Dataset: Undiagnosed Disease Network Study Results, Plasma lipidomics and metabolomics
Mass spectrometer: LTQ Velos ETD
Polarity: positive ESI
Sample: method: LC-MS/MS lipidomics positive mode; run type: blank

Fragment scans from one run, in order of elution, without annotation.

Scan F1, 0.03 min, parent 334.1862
mz,intensity
317.1870,100
316.1417,42
299.1701,31
274.1113,12
257.1798,10
215.1674,16
204.1731,12
173.1542,7
171.1642,29
169.1228,23
167.0336,13
157.1219,23
155.1152,8
149.1752,10
131.0497,12
123.0889,11
115.1339,26
113.1472,17
111.1194,16
109.1030,12
99.0958,18
97.1085,30

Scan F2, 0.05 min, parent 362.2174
mz,intensity
362.2201,26
345.1554,100
344.3441,33
327.1896,10
317.1844,4
302.2375,10
295.1663,4
287.2350,4
243.1586,5
232.0885,7
215.1296,5
181.1956,6
171.1796,4
157.1469,16
153.1202,4
141.0979,4
123.1380,6
115.1417,8
113.1311,15
111.0029,8
101.0965,11
99.1093,17

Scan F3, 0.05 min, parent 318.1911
mz,intensity
318.1928,10
203.0913,5
169.0858,4
157.0862,42
145.0496,6
143.0700,4
142.0990,3
141.0913,8
139.0754,3
137.0961,4
127.0754,4
125.0600,5
123.0805,5
115.0754,38
113.0598,10
111.0803,5
111.0442,5
109.0649,6
101.0597,15
99.0440,100
97.0647,44
95.0855,7

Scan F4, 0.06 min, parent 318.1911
mz,intensity
318.1899,6
301.1674,100
283.1310,11
243.2218,4
203.1773,3
183.1443,3
169.0531,10
165.1903,4
157.0827,34
155.1704,4
143.0533,3
141.0713,3
127.0706,3
125.1569,4
123.0990,4
115.1369,7
113.0835,5
111.1349,3
109.0925,6
99.0409,20
97.0891,13
95.0676,4

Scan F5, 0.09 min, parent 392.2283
mz,intensity
384.3242,6
375.2225,100
374.4045,52
357.1686,29
341.2832,9
333.2461,5
332.1439,9
329.3962,6
315.3210,5
280.2018,10
171.1013,6
169.0185,6
157.1677,21
149.0426,10
141.0525,5
127.0568,8
125.1311,5
123.1651,9
113.0673,20
111.1013,9
101.0980,10
99.0454,24

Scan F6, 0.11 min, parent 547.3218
mz,intensity
538.8193,14
530.3091,73
529.4479,100
528.6728,19
512.2858,30
503.2522,29
489.4484,26
487.2477,30
470.2213,11
459.3350,30
449.2120,23
443.3424,11
417.2049,67
401.2957,15
374.3066,16
359.1574,19
357.1542,11
343.1810,13
317.1229,10
311.3792,11
269.1425,10
244.9823,12

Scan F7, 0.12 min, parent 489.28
mz,intensity
489.2835,96
483.6737,8
481.4043,7
480.7716,100
472.3137,88
471.2172,79
454.3777,20
453.2283,13
444.9826,7
443.2001,7
431.2081,8
429.1672,18
415.2164,9
412.2771,10
401.2817,14
389.2884,8
385.2682,9
369.3466,10
359.2449,14
341.1695,10
269.1597,7
255.2020,8

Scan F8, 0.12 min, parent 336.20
mz,intensity
318.2095,100
318.1750,63
300.1949,33
233.7329,24
176.0956,28
175.1122,25
131.0704,31
123.0792,38
113.0593,36
102.1171,22
101.0597,48
99.0439,36
97.0646,56
93.8714,28

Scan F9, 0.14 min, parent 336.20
mz,intensity
319.2354,84
318.2397,100
306.3282,7
301.2223,17
300.2682,15
294.2822,9
290.2855,7
278.2578,21
276.2523,14
222.1231,17
206.2051,8
169.0722,8
164.1480,8
157.1821,7
139.1021,11
131.1244,9
123.1226,11
115.0529,8
111.1391,9
101.0962,11
99.0422,10
95.0232,8

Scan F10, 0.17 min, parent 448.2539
mz,intensity
431.2267,100
430.4638,25
429.3300,9
413.1929,28
397.1905,6
385.3624,6
371.2199,11
318.2272,31
204.1231,6
187.1244,7
169.1039,24
157.0638,14
153.1488,6
141.0253,8
125.0789,7
123.1116,10
115.0742,17
113.0100,10
111.0827,8
109.1402,14
99.0738,15
97.0801,9

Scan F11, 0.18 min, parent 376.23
mz,intensity
359.2290,100
357.3483,3
341.1535,38
316.1860,5
313.1634,5
301.2699,5
299.2412,8
181.1777,3
171.1658,5
169.1991,8
157.0512,47
153.0833,3
141.1540,6
127.1510,3
123.1443,4
115.1101,5
113.0388,10
111.1233,6
109.0626,4
101.0984,3
99.0416,31
97.0849,14

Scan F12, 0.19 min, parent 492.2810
mz,intensity
483.1822,10
475.2357,100
474.3585,69
473.3510,17
457.3094,57
448.2574,11
432.3717,35
415.2180,15
362.2479,35
319.1915,11
248.1152,8
215.0562,7
169.0618,10
157.1299,18
141.0736,9
139.1353,8
127.1325,9
125.0464,8
123.0250,23
115.1036,12
113.1165,14
111.1288,13

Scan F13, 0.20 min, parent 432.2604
mz,intensity
416.9237,4
416.2124,100
415.1621,60
398.1797,13
397.2372,8
389.2287,6
387.3342,8
382.1786,9
375.1884,7
373.2589,10
371.2247,5
356.2447,4
345.1824,9
322.8716,6
320.9562,6
319.1680,4
313.1928,7
305.2596,4
303.1842,5
213.1331,4
113.0681,3
99.1165,5

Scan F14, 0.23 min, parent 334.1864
mz,intensity
317.1035,100
316.1640,48
298.9694,25
274.0974,9
271.0977,8
215.2577,20
204.1356,11
171.1084,21
169.1676,24
167.1171,10
157.1477,23
149.0532,18
140.9946,16
139.0492,8
131.0509,7
123.1134,12
115.1006,17
113.1068,32
111.0864,14
109.1302,11
101.0736,25
99.0622,25

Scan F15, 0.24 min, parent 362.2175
mz,intensity
345.1616,100
344.1973,17
327.2664,13
326.2806,4
317.2439,5
316.2069,4
303.0209,4
302.0689,4
299.3205,4
287.0597,4
284.8954,5
181.1355,5
157.0638,14
141.1399,4
139.1303,4
123.0741,8
115.1380,7
113.0976,13
111.1453,6
101.0863,8
99.0291,18
97.0995,11

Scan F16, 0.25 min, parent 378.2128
mz,intensity
361.1223,100
360.1805,98
343.1446,30
342.2696,18
332.1396,9
318.2151,13
248.1857,33
169.1464,9
159.1412,10
156.9673,56
141.1367,19
137.0768,10
125.1067,10
123.0343,28
115.0214,50
113.0758,35
111.0899,22
109.0826,9
101.1045,27
99.0266,68
97.0155,34
95.1138,10

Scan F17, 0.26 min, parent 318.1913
mz,intensity
301.1425,100
300.3459,11
283.0991,10
243.0034,8
203.0760,2
183.1917,3
169.0612,10
165.1055,4
157.0409,35
155.0693,5
143.0517,3
141.1546,4
127.0447,4
125.1193,5
123.1154,4
115.0664,7
113.1209,6
111.1200,3
109.0533,7
101.1091,6
99.0365,17
97.0662,11

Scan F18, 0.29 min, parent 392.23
mz,intensity
375.2109,100
374.3795,57
357.2017,32
356.1630,9
341.1721,9
332.3283,7
329.3068,10
315.2114,7
280.2357,9
262.1418,7
171.1432,11
169.1533,9
157.0587,27
149.0367,10
127.1036,10
125.1528,6
123.0975,10
113.0549,27
111.1256,11
109.1349,10
99.0956,23
97.1189,16

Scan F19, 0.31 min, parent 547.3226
mz,intensity
538.9337,22
538.1996,16
530.3209,100
529.4273,100
528.8018,16
512.2759,45
511.4764,18
503.3325,21
489.2637,28
487.2700,28
485.2225,12
459.1815,28
449.1900,21
433.2138,15
427.2673,21
417.3607,56
357.2148,18
345.2800,12
341.3007,12
305.0339,12
245.1828,12
229.0574,19

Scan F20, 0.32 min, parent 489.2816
mz,intensity
489.2868,100
480.8717,88
478.1111,9
472.2069,82
471.3280,58
470.7115,7
454.2536,12
453.3731,9
443.3553,7
431.3239,11
429.3187,13
415.2141,10
401.2688,12
391.1064,9
385.2865,7
375.2430,7
369.2406,12
359.1882,15
357.1821,9
329.2128,12
299.1780,8
255.1930,11

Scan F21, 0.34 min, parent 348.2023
mz,intensity
331.1609,100
330.2637,41
320.1544,3
313.1306,28
305.2993,4
297.2815,4
288.0225,4
285.2403,5
271.2793,3
260.1459,3
229.1454,5
199.1037,3
169.0838,16
157.1481,9
145.0313,3
143.0903,3
123.1342,4
113.0708,11
111.1165,5
101.1198,4
99.0784,9
97.1263,5

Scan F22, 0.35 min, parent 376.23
mz,intensity
376.2330,8
171.0655,7
169.0862,10
157.0862,37
155.0706,5
143.0704,5
142.0993,20
141.0912,13
141.0549,6
127.0759,5
125.0600,8
123.0803,12
115.0755,35
113.0597,19
111.0804,7
111.0443,9
109.0646,7
101.0596,12
99.0805,7
99.0440,100
97.0647,37
95.0855,7

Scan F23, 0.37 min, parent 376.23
mz,intensity
359.1626,100
358.4217,23
341.2579,36
340.6534,7
330.2139,3
313.2509,6
301.2111,5
299.1872,8
246.1588,4
215.1186,4
171.2046,4
169.1863,7
157.0521,53
141.1130,6
125.1128,4
115.1080,7
113.0444,9
111.1292,6
109.0698,4
101.1163,4
99.0256,33
97.1122,10

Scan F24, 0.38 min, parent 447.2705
mz,intensity
431.2331,100
430.4564,28
413.1966,38
397.3109,10
385.3466,6
381.2613,7
373.1514,6
371.2589,15
318.1916,28
204.1870,9
169.1074,26
157.0786,11
141.1030,10
125.0020,10
123.0394,12
115.0432,16
113.0522,10
111.0670,10
109.0521,12
101.0568,6
99.0465,16
97.0282,13

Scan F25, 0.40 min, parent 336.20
mz,intensity
319.2372,63
318.2470,100
307.9209,5
301.1845,9
300.2248,7
291.3618,7
290.3358,7
278.2554,6
276.2912,17
273.2534,5
248.2717,8
222.1939,8
159.1332,6
157.1447,6
151.1967,5
131.0679,11
123.0694,20
115.0907,9
113.1463,7
101.0472,10
99.0627,8
95.0992,8

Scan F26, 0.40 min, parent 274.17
mz,intensity
257.1391,35
257.1032,6
239.1283,100
239.0921,5
221.1178,34
211.1334,35
211.0957,3
203.1067,4
196.1127,3
193.1227,41
183.1383,6
175.1124,5
170.0027,8
169.1227,12
169.0863,3
165.1280,3
113.0598,27
111.0805,17
111.0441,8
109.0648,4
101.0597,9
98.9756,3

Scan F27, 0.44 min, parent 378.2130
mz,intensity
378.2082,77
361.1541,100
360.2028,56
343.1422,32
327.2603,7
318.1837,10
248.2246,16
231.0162,10
220.1503,7
157.0554,41
142.1383,11
141.0989,18
137.1221,10
123.1046,23
115.1056,34
113.0435,27
111.1347,20
109.1311,9
101.0809,18
99.0437,44
97.1332,29
85.0814,10

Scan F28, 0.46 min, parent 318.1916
mz,intensity
301.0841,100
300.3723,11
283.1020,10
243.0947,7
203.1483,4
183.1478,3
171.1364,3
169.1539,12
165.0963,3
157.0721,36
155.1021,4
141.0022,4
127.0154,5
124.9780,3
123.1281,3
115.0621,8
113.0869,4
111.1425,4
109.0596,5
100.9802,7
99.0129,20
95.0683,4

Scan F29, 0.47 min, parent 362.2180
mz,intensity
345.1828,100
327.1642,18
320.2956,5
316.3810,5
302.3119,5
285.1863,5
257.1794,4
232.0789,4
215.1442,6
181.1637,5
171.1939,4
157.1310,14
141.0690,5
139.1597,4
137.1379,3
123.1575,7
115.1392,7
113.0698,13
111.1407,9
101.0416,9
99.0475,17
97.1072,11

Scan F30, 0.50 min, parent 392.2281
mz,intensity
392.2279,47
384.3843,5
375.2086,100
374.1210,50
357.2543,33
341.1901,13
329.3448,8
315.2581,5
280.1786,12
279.1633,6
262.1259,8
167.1139,7
157.0409,26
149.1099,12
141.0296,5
123.0742,11
114.9659,10
113.0799,20
111.0464,8
109.1194,6
99.0802,21
97.0882,17

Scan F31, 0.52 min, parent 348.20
mz,intensity
331.0941,100
330.2363,33
329.3539,6
313.1261,32
311.9765,4
297.2116,5
290.3633,5
289.1100,4
285.1725,8
271.2254,5
229.2224,5
227.0822,5
181.1571,4
169.1474,13
157.1469,6
127.0482,4
123.0846,7
113.0375,13
109.1265,5
101.0369,4
99.1118,8
97.0898,6

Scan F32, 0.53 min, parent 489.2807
mz,intensity
489.2817,92
483.7745,7
480.7993,100
472.2491,68
471.3071,62
454.3110,19
453.1921,8
445.2961,10
431.2374,12
429.0743,17
427.2852,7
415.2086,6
401.1762,13
385.2576,9
369.3096,7
359.0284,11
298.9082,8
285.0834,5
283.1434,7
271.2147,6
269.1490,6
255.0989,6

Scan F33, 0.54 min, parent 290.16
mz,intensity
290.1594,17
273.1338,24
255.1234,12
237.1125,10
227.1283,46
219.1018,2
209.1174,6
201.1123,3
185.1176,19
181.1228,2
169.0863,100
167.1069,18
157.1228,2
139.1120,8
127.0756,24
123.0807,2
121.1012,3
113.0596,5
111.0441,6
109.0646,4
101.0596,10
99.0439,2

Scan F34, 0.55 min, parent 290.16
mz,intensity
273.1631,100
271.3044,2
255.0999,5
227.1023,19
185.1537,3
169.1201,10

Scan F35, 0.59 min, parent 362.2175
mz,intensity
345.2066,100
344.4235,33
343.2485,5
327.2378,12
302.3454,4
299.2637,3
295.0877,3
287.2039,3
285.2155,7
271.1810,3
243.2272,3
232.2126,5
215.1789,5
181.1627,3
157.0707,16
141.0737,6
115.1384,9
113.0356,14
111.1099,6
101.1141,12
97.0689,8
93.1299,3

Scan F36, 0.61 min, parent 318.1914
mz,intensity
301.2021,100
283.0234,11
243.0906,8
241.1284,3
203.1349,4
183.1804,3
171.0969,3
169.0890,10
165.1237,4
157.0318,42
141.1463,4
127.0736,5
125.0660,4
123.1426,4
115.0612,8
113.0666,6
111.1227,3
109.0543,7
101.1199,7
99.0328,20
97.0506,13
95.1115,4

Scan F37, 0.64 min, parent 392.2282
mz,intensity
384.3123,8
375.2095,100
374.3946,62
373.4242,9
357.2315,43
341.1813,10
332.2497,9
329.1667,9
280.2472,13
171.1447,7
157.0376,30
149.0387,13
140.9818,7
139.1176,8
127.1422,8
125.1138,7
123.1067,12
115.0986,12
113.0152,24
111.1212,9
99.0338,29
97.0583,15

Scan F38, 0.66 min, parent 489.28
mz,intensity
480.7607,100
477.8813,14
472.3254,70
471.3300,63
470.4932,12
454.2617,14
445.2200,13
443.3265,8
431.1266,11
429.2386,17
415.3229,5
413.2417,8
401.2160,12
359.1592,17
299.1491,6
297.1801,8
286.2693,6
285.1724,8
283.2583,8
271.1796,6
255.2928,8
227.1248,5

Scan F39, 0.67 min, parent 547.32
mz,intensity
538.4178,12
530.3226,100
529.3798,97
528.7066,30
515.3875,12
512.2561,43
511.3238,18
503.1285,29
501.3282,15
489.3316,33
487.2581,39
473.3968,16
471.3457,18
459.3601,35
449.2363,16
427.2219,14
417.2321,73
361.3209,13
345.0970,14
343.3200,18
285.1873,13
269.1116,15

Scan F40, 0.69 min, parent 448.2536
mz,intensity
431.2154,100
430.4123,23
413.1906,33
388.2607,6
372.9995,7
371.2422,14
318.1909,30
301.2056,5
204.1730,7
187.1365,7
171.0652,6
169.0647,25
157.0233,11
141.0300,9
125.1437,6
115.0979,15
113.0223,12
111.0592,6
109.0751,7
101.1324,6
99.0306,14
97.0709,13

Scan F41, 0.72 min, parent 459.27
mz,intensity
459.2673,86
450.3916,19
442.2110,95
441.1973,100
424.1374,15
415.3048,19
403.2622,16
399.2480,21
385.2542,16
382.2993,13
371.3094,30
353.2751,14
341.1424,11
329.1606,48
327.1559,13
271.1278,13
269.1729,36
255.1963,28
253.2292,19
211.2102,10
195.1534,11
137.0623,12

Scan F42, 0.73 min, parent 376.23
mz,intensity
359.1965,100
358.4082,19
341.1932,37
325.3568,4
316.2779,5
313.3357,4
301.1361,4
299.1241,9
246.2630,3
185.0869,4
183.2227,3
181.1984,3
171.1584,5
169.1052,9
157.0547,48
141.0723,5
125.0433,3
123.1479,5
115.1010,4
113.0555,9
99.0666,32
97.0704,11

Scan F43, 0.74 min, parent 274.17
mz,intensity
257.1389,35
257.1028,6
239.1282,100
239.0924,7
221.1175,38
211.1332,40
211.0958,4
203.1066,5
193.1225,41
183.1389,5
175.1120,3
170.0018,7
169.1224,13
169.0864,4
151.1118,3
147.1172,4
113.0597,23
111.0805,18
111.0441,8
109.0647,4
101.0598,9
98.9752,4

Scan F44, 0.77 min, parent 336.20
mz,intensity
319.1136,53
318.2288,100
301.1893,11
300.2914,6
294.2221,5
285.2286,4
278.2159,11
276.1867,12
275.1071,4
258.1886,4
248.2350,6
222.2739,7
218.2075,4
157.1455,5
137.1319,5
131.1544,4
123.1109,10
121.0919,4
115.0494,11
113.0766,6
109.1250,5
99.0838,4

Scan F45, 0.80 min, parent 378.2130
mz,intensity
361.2854,100
360.3580,77
343.2375,28
332.3781,9
318.1622,13
311.1930,8
248.1862,35
231.2359,8
171.0694,8
159.1056,17
157.0078,35
154.9791,8
141.1607,16
139.1485,8
137.0723,8
123.1378,21
115.0933,32
113.1340,27
109.1434,12
101.0855,16
99.0485,73
97.0594,38

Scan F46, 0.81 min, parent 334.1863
mz,intensity
317.2152,100
316.1621,54
299.2418,27
243.1762,8
215.0866,15
171.1259,19
169.1366,24
167.1341,10
157.1986,25
155.1557,8
149.0690,12
141.1301,15
131.1560,10
125.1276,11
123.1597,11
115.1204,20
113.1408,20
111.0960,14
109.0816,15
101.0486,28
99.1249,15
97.0956,32

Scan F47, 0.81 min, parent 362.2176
mz,intensity
345.1819,100
344.4170,23
327.3241,10
316.2555,3
303.1595,3
302.1941,6
299.0287,3
295.2679,6
285.1489,7
271.2592,4
232.2260,3
215.0953,4
171.1051,3
157.1097,11
123.1442,9
115.1354,4
113.1318,16
111.1499,7
109.0510,4
101.0834,9
99.0504,19
97.0559,12

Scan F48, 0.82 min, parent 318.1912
mz,intensity
301.0528,100
283.1853,9
243.1073,7
203.0826,4
187.1042,3
171.0392,3
169.0941,9
165.0606,3
157.0207,32
155.1421,4
143.1205,4
141.0561,4
127.1026,4
125.1019,3
123.0403,5
115.0479,5
113.0182,5
111.0086,3
109.0584,4
99.0757,18
97.0573,12
95.0605,3

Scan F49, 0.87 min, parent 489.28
mz,intensity
480.8036,100
472.2144,70
471.2535,69
454.2408,23
453.2915,8
445.3176,6
443.2007,9
431.2256,9
429.1656,18
413.3498,6
412.2307,8
401.2673,15
391.1670,6
377.1768,6
369.2629,9
359.2316,11
357.1173,5
329.1964,5
299.1606,6
283.1352,8
255.1411,7
211.0735,7

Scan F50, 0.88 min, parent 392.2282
mz,intensity
375.1364,100
374.2578,64
357.1612,36
341.2326,9
332.2012,11
315.0919,10
280.1790,8
262.0509,8
171.1389,10
169.0848,9
167.1692,7
157.1279,23
148.9632,8
141.0601,9
123.0747,12
115.1117,13
113.0777,20
111.0862,8
109.1480,7
101.1136,8
99.0398,22
97.1052,20

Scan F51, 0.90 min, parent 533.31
mz,intensity
524.8777,100
522.1585,7
521.5322,8
516.3433,61
515.3134,89
498.3408,27
497.4716,10
489.3565,15
487.3322,10
475.2579,14
473.2333,25
471.2756,7
459.3541,9
445.2028,13
433.2118,7
413.2054,9
403.2141,35
345.2701,7
343.2603,17
329.2000,7
327.2993,8
255.0800,7

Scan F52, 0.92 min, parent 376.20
mz,intensity
171.0648,9
169.0868,10
157.0861,44
143.0696,5
142.0989,28
141.0912,27
137.0974,5
127.0754,6
125.0967,5
125.0600,7
124.0879,6
123.1166,4
123.0804,13
115.0755,35
113.0595,19
111.0801,11
111.0442,9
109.0649,10
101.0597,14
99.0440,100
97.0647,45
95.0851,5

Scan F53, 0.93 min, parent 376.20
mz,intensity
359.1417,100
358.4106,24
357.2901,5
341.1439,43
340.2234,4
331.2736,4
316.1902,7
301.1858,4
299.1077,9
171.0537,5
169.0100,8
157.0094,60
155.1528,4
153.0835,4
141.0141,7
123.1239,8
115.0152,8
113.0995,9
111.1199,7
101.0721,5
98.9874,38
97.0685,10

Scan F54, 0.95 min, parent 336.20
mz,intensity
319.1868,71
318.2002,100
301.2479,21
300.3649,12
292.2216,9
285.0549,9
278.3191,8
277.3058,5
276.2714,13
248.2237,18
236.1436,7
222.2456,7
218.1249,6
204.2171,8
159.0546,7
138.1646,5
131.1259,6
123.0867,12
115.1306,12
113.1348,7
101.0363,10
97.1022,8

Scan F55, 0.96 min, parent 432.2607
mz,intensity
416.2620,100
415.2663,58
398.2117,12
397.2366,10
389.3044,8
387.3069,9
382.2800,4
375.2659,5
373.1528,13
371.3283,6
359.1967,3
356.2321,5
345.3047,8
335.1600,3
322.9374,5
320.9381,4
319.1543,4
303.2090,5
157.0897,3
123.1122,3
111.1007,3
99.1352,3

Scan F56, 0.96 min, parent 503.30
mz,intensity
503.3022,100
391.2290,10
371.2059,21
280.2629,10
274.8885,9
264.2689,43
255.1213,21
239.1267,14
197.0791,27
195.0998,22
169.0862,12
137.0573,15
133.0861,55
125.9521,9
125.0600,11
123.0805,23
123.0416,25
115.0756,12
113.0597,21
111.0440,13
99.0440,16
97.0648,20

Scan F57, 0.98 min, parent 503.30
mz,intensity
494.7987,30
486.3237,100
485.4005,92
484.7299,24
468.3322,33
467.2910,15
459.3670,24
457.3437,11
445.1457,20
443.2753,41
429.3641,14
415.2803,21
405.1033,14
403.2897,11
399.1811,12
383.2917,14
373.2839,25
371.2000,15
313.2458,16
297.1483,11
286.2592,11
177.1414,11

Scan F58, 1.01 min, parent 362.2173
mz,intensity
345.2394,100
343.7619,4
327.2764,13
319.2718,3
317.3102,3
305.0863,3
302.1628,7
299.2700,5
285.2242,4
232.1924,6
215.1895,6
181.1672,4
157.0840,16
141.1502,5
127.1131,3
123.0636,9
115.1429,8
113.0790,14
111.1079,8
101.1186,10
99.0488,14
95.0683,6

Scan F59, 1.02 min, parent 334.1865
mz,intensity
317.1430,100
316.1852,36
299.2438,20
288.1253,5
276.2068,7
274.2402,9
267.1087,7
215.1374,10
171.0648,27
169.1247,27
167.1068,15
159.1307,5
157.0668,18
149.0988,11
141.1110,7
125.1037,7
123.1480,10
115.1183,23
113.1229,16
109.0247,14
101.1370,33
99.1271,16

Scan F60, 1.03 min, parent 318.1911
mz,intensity
318.1924,9
203.0919,4
169.0861,6
165.0919,4
157.0862,41
145.0498,5
143.0707,4
142.0985,3
141.0913,8
137.0958,4
127.0754,4
125.0601,5
123.0803,8
115.0754,38
113.0599,11
111.0805,4
111.0441,4
109.0645,5
101.0597,14
99.0440,100
97.0647,38
95.0852,6

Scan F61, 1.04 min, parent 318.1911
mz,intensity
301.0775,100
283.0883,8
267.2128,2
243.0945,8
183.0891,3
171.0647,3
169.0353,8
165.0806,3
157.0613,31
155.0686,5
143.0822,3
141.0779,3
127.0306,4
125.0402,4
123.0469,3
115.0777,5
112.9998,6
111.0797,2
109.1273,5
101.0739,6
99.0596,17
97.0407,12

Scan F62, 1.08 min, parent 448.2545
mz,intensity
431.2141,100
430.4239,34
413.2894,27
412.3753,7
395.1961,9
371.1271,13
318.1655,27
301.1543,8
203.9904,9
187.0797,7
169.1079,20
157.0900,10
155.1299,7
141.1532,9
125.0123,9
123.0779,14
115.1202,11
113.0318,10
111.0444,9
109.0948,11
99.0259,13
97.1285,15

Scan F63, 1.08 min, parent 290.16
mz,intensity
290.1592,18
273.1337,24
255.1233,9
237.1127,10
227.1284,44
219.1023,2
209.1176,6
185.1176,19
169.0863,100
167.1070,16
157.1224,3
139.1121,8
127.0755,21
121.1017,4
113.0599,5
111.0438,5
109.0650,4
101.0596,10
